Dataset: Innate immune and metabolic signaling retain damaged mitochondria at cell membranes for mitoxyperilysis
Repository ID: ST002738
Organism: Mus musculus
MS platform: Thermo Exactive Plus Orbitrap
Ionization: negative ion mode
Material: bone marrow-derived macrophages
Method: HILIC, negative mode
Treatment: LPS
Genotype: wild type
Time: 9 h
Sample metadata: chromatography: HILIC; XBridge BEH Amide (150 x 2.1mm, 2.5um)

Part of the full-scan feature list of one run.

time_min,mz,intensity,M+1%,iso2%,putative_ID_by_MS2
0.59,160.8422,2.1e6,-,-,
0.59,162.8392,2.0e6,-,-,
0.59,197.8080,1.1e6,-,-,
2.07,197.8082,1.2e6,-,-,
2.11,298.9430,1.9e7,4,4,
2.24,187.0071,1.7e7,8,4,
2.24,188.9864,1.7e6,5,3,C6H5O5S-
2.28,265.1477,7.8e6,13,4,C12H25O4S-
2.28,172.9915,4.8e6,6,4,C6H6O4S [M-H]-
2.28,353.0490,2.5e6,18,3,
2.28,293.1791,1.4e6,12,-,
2.32,168.9895,3.9e6,2,-,
2.32,465.3044,2.3e6,27,4,
2.32,371.0597,1.1e6,16,4,C19H15O6S-
2.36,160.8422,1.2e7,-,-,
2.36,162.8392,1.1e7,-,-,
2.36,197.8080,5.7e6,-,-,
2.36,195.8110,4.6e6,-,-,
2.36,199.8050,2.6e6,-,-,
2.40,200.9995,1.1e6,4,29,
2.45,273.1270,2.6e6,26,-,
2.45,126.9051,1.5e6,-,-,
2.49,165.0228,6.8e6,5,4,C5H9O4S-
2.53,277.0175,7.2e6,-,-,C13H9O5S-
2.57,339.2000,1.3e6,18,5,
2.61,325.1844,2.4e6,17,3,
2.66,197.8080,1.5e7,-,-,
2.66,195.8111,1.3e7,-,-,
2.66,199.8050,7.2e6,-,-,
2.66,311.1687,2.9e6,17,3,
2.70,297.1530,1.6e6,15,3,
2.70,82.9539,1.5e6,-,-,
2.74,112.9857,2.3e6,2,-,
3.12,307.0975,8.8e7,21,2,C19H15O4-
3.12,353.0489,1.2e6,16,4,
3.16,110.9758,8.5e6,1,4,
3.40,250.1447,3.2e6,14,-,
3.86,205.1597,2.3e6,12,-,
3.98,197.8080,4.1e7,-,-,
3.98,195.8111,3.4e7,-,-,
3.98,199.8050,1.9e7,-,-,
3.98,187.8612,3.9e6,-,-,
3.98,132.8679,1.8e6,-,-,
3.98,134.8653,1.4e6,-,-,
4.36,61.9878,8.9e7,0,1,
4.36,146.9660,2.8e6,-,-,
4.40,165.0557,3.3e6,7,-,
4.44,197.8080,1.1e7,-,-,
4.44,195.8110,9.1e6,-,-,
4.44,199.8050,5.3e6,1,21,
4.44,283.1104,3.1e6,14,-,
4.44,214.8800,1.3e6,-,-,
4.48,207.0121,1.4e6,8,3,C10H7O3S-
4.52,188.0388,1.7e6,5,3,C7H10NO3S-
4.56,371.0597,8.0e6,20,4,
4.56,171.0122,2.8e6,6,3,
4.73,388.2528,1.7e6,19,3,
4.77,283.2642,7.1e6,19,1,
4.85,255.2329,2.1e7,18,1,
5.19,80.9165,2.8e8,-,-,
5.19,78.9186,2.8e8,-,-,
5.19,277.0174,2.1e7,10,-,
5.19,171.1391,6.0e6,10,-,
5.22,353.0490,3.6e8,-,-,
5.22,129.0557,1.1e8,-,-,C6H9O3-
5.22,149.0608,9.6e7,-,-,
5.22,510.2914,6.9e7,-,-,
5.22,165.0558,5.4e7,-,-,
5.22,121.0296,5.0e7,-,-,
5.22,115.0401,2.9e7,-,-,
5.22,481.2569,2.1e7,25,-,
5.22,157.1234,1.8e7,6,-,C9H17O2-
5.22,307.0975,1.5e7,19,-,
5.22,297.1342,1.3e7,-,-,
5.22,773.5372,1.1e7,44,-,
5.22,255.2328,1.0e7,16,-,
5.22,484.2758,6.1e6,-,-,
5.22,333.1108,5.9e6,-,-,
5.22,115.0764,4.1e6,-,-,
5.22,508.2758,3.8e6,-,-,
5.22,201.1132,3.8e6,-,-,
5.22,283.2640,3.6e6,17,-,
5.22,143.0714,3.3e6,-,-,
5.22,253.1444,3.2e6,-,-,
5.22,159.0663,2.9e6,-,-,
5.22,216.9811,2.9e6,-,-,
5.22,171.1027,2.8e6,-,-,
5.22,143.1077,2.6e6,-,-,
5.22,179.0714,2.6e6,-,-,
5.22,87.0449,2.6e6,-,-,
5.22,271.2275,2.4e6,-,-,
5.22,157.0870,2.3e6,-,-,
5.22,239.0594,2.2e6,-,-,
5.22,187.0975,1.9e6,-,-,
5.22,267.0906,1.9e6,-,-,
5.22,137.0244,1.8e6,-,-,
5.22,185.1182,1.7e6,-,-,
5.22,99.0451,1.7e6,-,-,
5.22,101.0607,1.7e6,-,-,
5.22,371.0595,1.6e6,-,-,
